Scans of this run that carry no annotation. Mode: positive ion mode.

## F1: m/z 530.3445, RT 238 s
87.042	14
125.093	11
133.086	42
177.114	18
193.047	100
193.074	15
195.050	24
201.117	11
205.015	16
219.125	30
221.141	12
237.074	21
237.110	16
259.133	15
265.163	10
269.136	20
281.101	20
297.173	14
343.145	14
345.168	14
350.166	14
367.228	10
379.225	13
411.264	24
424.673	21
451.280	11
456.188	9
467.184	10
476.319	9
484.290	11
513.285	12
513.328	13
527.282	11
528.334	13
530.351	45

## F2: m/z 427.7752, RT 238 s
89.057	47
107.069	46
125.161	57
133.084	100
143.081	55
147.098	42
159.099	38
175.101	52
178.088	25
220.069	27
221.134	48
228.117	28
234.081	21
247.078	50
249.049	18
265.168	60
296.207	27
305.095	26
311.219	80
312.858	39
366.099	39
367.210	28
368.256	50
369.234	58
376.705	11
383.287	57
385.009	47
408.268	28
410.064	24
426.055	35

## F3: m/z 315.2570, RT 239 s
212.199	100
213.204	13

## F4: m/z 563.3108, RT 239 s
89.061	8
90.060	7
131.069	7
133.083	18
147.102	8
149.021	11
151.045	6
177.108	34
193.048	100
194.052	11
237.073	54
261.151	7
262.111	6
273.166	8
275.180	10
281.101	11
283.190	6
305.176	7
325.123	13
325.668	6
328.151	6
355.238	9
360.183	9
394.688	8
418.472	7
479.774	9
481.284	12
504.304	6
515.766	11
520.256	6
525.716	7
554.798	18
554.838	9
555.317	7
561.280	10
561.397	14

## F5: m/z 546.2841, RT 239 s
89.057	31
102.073	26
103.073	20
119.088	21
133.085	100
133.142	26
134.087	41
144.096	23
149.029	30
155.093	20
161.097	15
171.105	16
177.110	46
193.047	75
199.121	27
208.101	23
221.149	20
226.111	18
231.128	31
235.151	43
237.082	94
251.144	17
278.171	17
281.092	21
281.136	17
283.176	16
284.145	23
294.151	17
359.196	24
381.468	22
395.235	15
485.287	18
488.306	15
534.327	23
540.313	20
543.335	17

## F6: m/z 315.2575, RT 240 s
212.199	100
213.203	14
315.262	20

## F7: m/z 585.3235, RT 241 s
89.055	9
89.072	6
133.086	29
147.100	10
153.098	7
177.113	17
179.115	5
191.067	6
191.126	9
193.048	100
213.132	6
228.145	6
236.113	6
237.074	22
239.074	6
251.094	5
263.189	5
281.098	13
282.092	5
287.686	6
309.170	5
342.175	5
350.176	8
351.233	5
376.084	5
390.120	6
504.205	5
518.802	8
546.653	6
569.314	5
575.373	7
576.817	16
577.315	15
577.823	8
582.254	5
583.797	5

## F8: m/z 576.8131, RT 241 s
89.056	12
103.069	10
131.084	13
133.062	12
133.085	14
177.108	11
193.048	100
194.047	22
217.090	9
219.148	9
221.135	12
233.075	11
237.073	13
243.147	15
282.097	11
282.191	10
283.107	10
312.078	9
325.127	9
326.132	9
337.246	10
365.110	12
367.228	10
369.163	11
377.209	10
391.214	11
395.188	9
495.263	11
521.328	24
539.103	9
544.338	9
555.520	9
566.995	10
573.286	9
574.387	16
575.284	24

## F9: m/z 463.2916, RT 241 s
80.054	43
89.060	18
102.067	29
129.096	45
131.062	38
133.082	100
147.100	55
156.010	19
177.109	56
191.067	36
221.141	17
228.123	47
235.156	39
242.118	20
250.157	53
265.167	34
270.056	20
273.111	33
285.074	14
285.270	18
305.673	41
310.075	30
345.194	26
357.134	27
382.002	30
386.266	28
391.270	5
405.256	31
430.241	25
433.245	44
436.707	9
460.275	28
460.811	29
461.227	27

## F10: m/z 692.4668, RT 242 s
89.057	16
132.084	9
133.083	30
157.058	9
177.112	15
199.104	12
217.083	9
245.078	12
247.090	12
250.118	12
287.170	9
324.116	13
328.182	10
339.194	10
383.230	10
399.152	9
436.249	9
437.775	10
482.267	8
508.038	10
542.291	12
548.960	11
555.297	11
612.991	10
644.538	34
644.731	38
644.926	15
645.142	12
674.727	13
675.456	11
676.435	12
684.714	13
689.580	13
690.228	12
690.856	10
692.475	100

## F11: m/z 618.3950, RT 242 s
86.094	30
95.097	28
97.990	28
101.049	26
131.106	31
133.067	31
161.116	32
173.124	27
177.113	37
191.135	21
193.048	100
201.107	35
228.125	27
230.176	35
232.928	27
235.122	27
250.160	27
263.187	21
269.138	32
272.160	20
286.935	26
288.931	21
289.948	31
290.791	27
369.197	22
379.260	22
393.964	25
412.146	23
433.250	21
464.054	21
490.226	40
506.368	33
555.301	21
579.041	21
600.390	25
618.402	86

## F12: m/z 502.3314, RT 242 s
87.041	29
89.057	74
103.037	27
133.085	100
134.087	20
145.077	25
145.120	31
147.100	33
153.087	27
175.093	18
177.112	24
178.113	28
191.120	23
192.102	23
192.127	29
205.145	28
220.141	22
227.128	17
252.934	26
254.017	19
300.216	25
301.170	18
319.127	25
323.202	29
337.216	24
354.733	24
381.091	19
401.901	29
411.697	21
415.661	33
469.147	19
469.301	21
485.251	21
493.817	47
494.195	22
494.316	27

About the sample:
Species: Homo sapiens
MS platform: maXis
Preparation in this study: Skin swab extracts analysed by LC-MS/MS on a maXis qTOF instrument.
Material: skin swab extract
Study: skin swabs
